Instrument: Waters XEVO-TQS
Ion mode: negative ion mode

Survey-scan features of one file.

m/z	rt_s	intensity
134.454	392	1.9e7
135.287	394	1.7e7
325.537	398	5.9e7
325.601	398	4.6e7
325.665	398	3.5e7
325.730	398	3.0e7
325.794	398	2.0e7
325.858	398	1.9e7
325.153	400	8.2e7
325.217	400	7.5e7
325.089	400	7.4e7
325.345	400	7.4e7
325.025	400	7.3e7
324.961	400	7.2e7
325.409	400	6.9e7
324.897	400	6.9e7
325.281	400	6.8e7
325.473	400	6.4e7
324.833	400	6.2e7
324.769	400	5.7e7
324.705	400	4.8e7
324.641	400	3.4e7
326.306	400	2.1e7
326.178	400	1.9e7
326.114	400	1.9e7
326.242	400	1.8e7
325.986	400	1.8e7
325.922	400	1.6e7
326.370	400	1.6e7
326.050	400	1.5e7
338.984	412	8.9e7
339.624	412	5.9e7
338.728	412	5.3e7
338.664	412	3.1e7
339.880	412	2.7e7
339.944	412	2.3e7
340.201	412	2.1e7
340.072	412	1.8e7
340.585	412	1.7e7
135.223	412	1.7e7
338.920	414	9.1e7
339.048	414	9.0e7
339.176	414	8.1e7
338.856	414	8.0e7
339.112	414	7.7e7
339.240	414	7.5e7
339.304	414	7.0e7
338.792	414	6.8e7
339.368	414	6.3e7
339.432	414	6.2e7
339.560	414	6.1e7
339.496	414	5.7e7
339.688	414	4.9e7
339.752	414	3.8e7
339.816	414	3.3e7
340.137	414	2.2e7
340.008	414	2.1e7
340.265	414	1.9e7
340.457	414	1.8e7
340.329	414	1.7e7
340.649	414	1.5e7
340.393	414	1.5e7
158.149	438	1.6e7
135.223	457	1.6e7
133.173	459	2.0e7
136.311	477	1.7e7
255.229	479	8.9e7
255.357	479	8.9e7
255.421	479	8.4e7
255.293	479	8.4e7
255.165	479	8.3e7
255.485	479	8.1e7
255.549	479	7.9e7
255.614	479	7.9e7
255.101	479	7.6e7
255.037	479	7.6e7
254.973	479	6.3e7
255.678	479	6.0e7
254.909	479	5.4e7
254.845	479	4.3e7
255.742	479	4.1e7
255.806	479	3.6e7
254.781	479	3.6e7
255.870	479	2.6e7
256.190	479	2.2e7
256.062	479	2.2e7
254.717	479	2.2e7
255.934	479	1.9e7
256.382	479	1.9e7
255.998	479	1.9e7
256.254	479	1.8e7
133.173	479	1.8e7
256.126	479	1.7e7
135.223	479	1.7e7
256.318	479	1.7e7
256.510	479	1.6e7
256.574	479	1.5e7
169.484	483	1.8e7
281.035	485	2.4e7
281.291	485	2.2e7
